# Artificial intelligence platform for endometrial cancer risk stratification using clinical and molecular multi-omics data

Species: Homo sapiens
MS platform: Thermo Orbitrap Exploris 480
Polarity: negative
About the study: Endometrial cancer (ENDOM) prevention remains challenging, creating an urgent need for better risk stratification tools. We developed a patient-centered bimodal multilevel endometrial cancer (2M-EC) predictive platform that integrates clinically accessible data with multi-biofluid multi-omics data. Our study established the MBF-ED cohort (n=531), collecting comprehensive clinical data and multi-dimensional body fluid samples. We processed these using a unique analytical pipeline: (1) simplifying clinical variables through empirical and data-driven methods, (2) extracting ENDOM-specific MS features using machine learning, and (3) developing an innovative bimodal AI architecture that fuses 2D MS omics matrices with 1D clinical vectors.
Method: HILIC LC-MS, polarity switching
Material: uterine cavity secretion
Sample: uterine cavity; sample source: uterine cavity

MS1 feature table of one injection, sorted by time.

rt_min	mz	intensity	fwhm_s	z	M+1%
5.08	233.057	3.6e5	7	-	-
5.08	211.001	3.3e5	6	-	-
5.09	144.030	9.1e5	23	-	-
5.09	126.020	8.2e5	13	-	-
5.09	211.134	4.2e5	6	-	-
5.09	147.023	2.8e5	6	-	-
5.10	309.113	6.3e5	5	1	12
5.10	482.197	5.0e5	5	1	35
5.10	93.046	3.7e5	6	-	-
5.11	114.056	3.9e5	6	-	-
5.11	152.002	3.6e5	15	-	-
5.11	173.093	3.3e5	7	-	-
5.11	381.152	2.9e5	3	-	-
5.12	199.072	2.1e6	5	-	-
5.12	160.062	8.0e5	7	-	-
5.12	325.089	7.9e5	10	-	-
5.12	242.065	5.5e5	5	-	-
5.12	282.005	4.1e5	5	-	-
5.12	850.842	3.8e5	5	-	-
5.12	402.089	3.1e5	7	-	-
5.13	75.009	1.7e6	13	-	-
5.13	156.991	7.7e5	61	-	-
5.13	375.070	6.3e5	6	1	15
5.13	158.046	2.8e5	14	-	-
5.15	203.104	8.0e5	5	-	-
5.15	226.039	7.0e5	7	-	-
5.15	253.108	2.6e5	5	-	-
5.16	980.941	2.3e6	3	1	26
5.16	973.876	1.8e6	3	1	26
5.16	964.909	9.8e5	3	1	39
5.16	95.095	6.9e5	3	-	-
5.16	907.899	5.8e5	3	-	-
5.16	908.884	5.6e5	3	-	-
5.16	981.887	3.8e5	3	-	-
5.16	893.873	3.7e5	3	-	-
5.16	968.924	3.4e5	3	-	-
5.16	923.885	2.9e5	3	-	-
5.16	943.853	2.8e5	3	-	-
5.16	227.129	2.5e5	10	-	-
5.17	75.009	1.8e6	9	-	-
5.17	105.019	1.7e6	2	-	-
5.17	111.768	1.1e6	3	-	-
5.17	260.023	9.4e5	6	-	-
5.17	91.098	7.3e5	3	-	-
5.17	899.800	6.8e5	3	-	-
5.17	901.797	6.1e5	3	-	-
5.17	997.921	4.7e5	5	1	60
5.17	947.787	4.3e5	4	-	-
5.17	448.123	3.1e5	3	-	-
5.17	97.767	3.0e5	4	-	-
5.17	98.209	2.8e5	3	-	-
5.17	1046.919	2.6e5	5	-	-
5.18	110.985	9.5e5	6	-	-
5.18	105.436	6.5e5	3	-	-
5.18	937.808	3.7e5	3	-	-
5.18	468.136	3.7e5	3	-	-
5.18	88.004	3.6e5	25	-	-
5.18	983.902	2.9e5	4	-	-
5.18	267.146	2.5e5	5	-	-
5.19	79.957	3.2e6	2	-	-
5.19	78.959	1.6e6	7	-	-
5.19	105.100	1.5e6	4	-	-
5.19	275.032	1.2e6	3	-	-
5.19	152.996	8.9e5	7	-	-
5.19	564.996	8.6e5	2	-	-
5.19	966.923	5.9e5	3	-	-
5.19	210.077	3.7e5	5	-	-
5.19	254.067	3.6e5	5	-	-
5.19	210.038	3.0e5	5	-	-
5.19	236.226	2.5e5	3	-	-
5.20	308.099	2.4e6	7	1	14
5.20	74.025	1.4e6	34	-	-
5.20	129.033	4.6e5	7	-	-
5.20	274.141	3.1e5	5	-	-
5.20	414.199	2.7e5	5	-	-
5.21	169.051	1.5e6	7	1	9
5.21	771.063	5.6e5	8	-	-
5.21	330.040	4.0e5	8	-	-
5.21	227.093	2.7e5	7	-	-
5.22	284.947	1.6e6	3	-	-
5.22	113.024	1.1e6	4	-	-
5.22	271.057	4.6e5	7	-	-
5.22	127.007	3.2e5	9	-	-
5.22	1001.108	2.9e5	7	-	-
5.23	499.052	1.8e6	7	1	13
5.23	227.961	1.5e6	6	-	-
5.23	874.095	1.2e6	7	1	30
5.23	128.042	7.6e5	5	-	-
5.23	128.041	7.0e5	5	-	-
5.23	251.018	6.2e5	8	-	-
5.23	521.034	5.5e5	11	1	23
5.23	181.029	4.7e5	7	-	-
5.23	125.061	2.8e5	6	-	-
5.23	1000.110	2.6e5	5	-	-
5.24	183.103	5.0e5	7	-	-
5.24	1124.124	3.5e5	7	1	78
5.24	217.072	3.3e5	6	-	-
5.24	374.037	2.5e5	5	-	-
5.26	261.029	1.9e6	6	-	-
5.26	217.083	1.2e6	6	-	-
5.26	270.029	3.1e5	9	-	-
5.26	284.114	2.9e5	11	-	-
5.26	646.048	2.5e5	10	-	-
5.27	199.969	2.5e6	6	-	-
5.27	749.080	1.2e6	7	1	25
5.27	624.066	7.7e5	7	-	-
5.27	80.965	4.3e5	11	-	-
5.27	243.051	4.2e5	5	-	-
5.27	181.000	3.8e5	10	-	-
5.27	501.048	3.0e5	8	-	-
5.27	626.063	2.7e5	7	-	-
5.28	125.007	2.3e6	9	-	-
5.28	113.024	2.3e6	5	-	-
5.28	125.004	1.1e6	12	-	-
5.28	341.012	9.2e5	8	-	-
5.28	136.892	7.1e5	7	-	-
5.28	376.028	6.2e5	11	-	-
5.28	999.110	6.1e5	7	-	-
5.28	223.933	4.4e5	8	-	-
5.28	338.012	2.9e5	9	-	-
5.28	290.088	2.6e5	19	-	-
5.28	266.034	2.6e5	10	-	-
5.29	192.034	5.1e5	7	-	-
5.29	205.922	4.0e5	5	-	-
5.29	1021.092	2.5e5	8	-	-
5.30	111.020	2.4e6	5	-	-
5.30	177.040	9.2e5	27	-	-
5.30	226.083	8.3e5	7	-	-
5.30	81.953	8.1e5	9	-	-
5.30	106.981	5.0e5	8	-	-
5.30	240.018	4.9e5	14	-	-
5.30	180.060	4.6e5	8	-	-
5.30	148.040	3.4e5	13	-	-
5.30	896.078	3.2e5	8	-	-
5.30	537.007	3.2e5	10	-	-
5.30	414.076	2.6e5	9	-	-
5.31	207.051	2.2e6	17	1	12
5.31	124.015	1.8e6	5	-	-
5.31	185.057	9.6e5	6	1	15
5.31	124.016	7.6e5	7	-	-
5.31	151.018	5.6e5	11	-	-
5.31	242.960	5.3e5	15	-	-
5.31	116.076	4.0e5	6	-	-
5.31	193.035	4.0e5	41	-	-
5.31	124.018	3.3e5	10	-	-
5.31	356.023	2.6e5	9	-	-
5.32	102.020	1.5e6	10	-	-
5.32	387.108	7.9e5	19	1	26
5.32	259.013	6.4e5	7	-	-
5.32	202.036	3.2e5	5	-	-
5.32	276.987	3.0e5	12	-	-
5.32	119.050	2.8e5	5	-	-
5.33	818.991	1.9e6	6	1	23
5.33	286.978	1.8e6	17	-	-
5.33	464.108	1.4e6	13	-	-
5.33	462.059	6.3e5	5	-	-
5.33	296.100	4.1e5	7	-	-
5.33	543.015	3.9e5	5	-	-
5.33	269.212	3.2e5	111	-	-
5.33	586.321	2.8e5	3	-	-
5.33	375.086	2.8e5	7	-	-
5.33	377.136	2.8e5	3	-	-
5.33	257.078	2.7e5	7	-	-
5.33	355.162	2.7e5	4	-	-
5.35	111.020	2.3e6	5	-	-
5.35	287.052	2.0e6	5	1	17
5.35	458.081	1.5e6	5	1	17
5.35	436.970	1.5e6	5	1	27
5.35	119.976	1.0e6	11	-	-
5.35	418.001	9.7e5	8	-	-
5.35	199.072	6.2e5	6	-	-
5.35	163.040	6.1e5	7	-	-
5.35	313.071	6.0e5	6	-	-
5.35	433.975	4.0e5	7	-	-
5.35	146.082	3.9e5	6	-	-
5.35	215.129	3.7e5	5	-	-
5.35	332.077	3.6e5	9	-	-
5.35	727.968	3.4e5	8	-	-
5.35	558.989	3.2e5	5	-	-
5.36	71.014	1.9e6	7	-	-
5.36	196.062	1.3e6	14	1	11
5.36	103.004	1.3e6	17	-	-
5.36	166.018	1.1e6	10	-	-
5.36	90.028	7.3e5	68	-	-
5.36	564.997	7.2e5	8	-	-
5.36	580.971	6.7e5	7	-	-
5.36	296.135	6.6e5	6	-	-
5.36	184.073	6.1e5	5	-	-
5.36	208.073	4.6e5	6	-	-
5.36	198.075	4.5e5	7	-	-
5.36	99.009	4.2e5	11	-	-
5.36	503.119	3.8e5	7	-	-
5.36	631.037	3.6e5	5	-	-
5.36	884.874	2.8e5	8	-	-
5.36	258.110	2.5e5	7	-	-
5.37	286.060	2.4e6	6	1	11
5.37	484.041	1.4e6	5	1	18
5.37	360.130	1.3e6	5	1	20
5.37	294.038	8.5e5	5	-	-
5.37	237.092	7.3e5	5	-	-
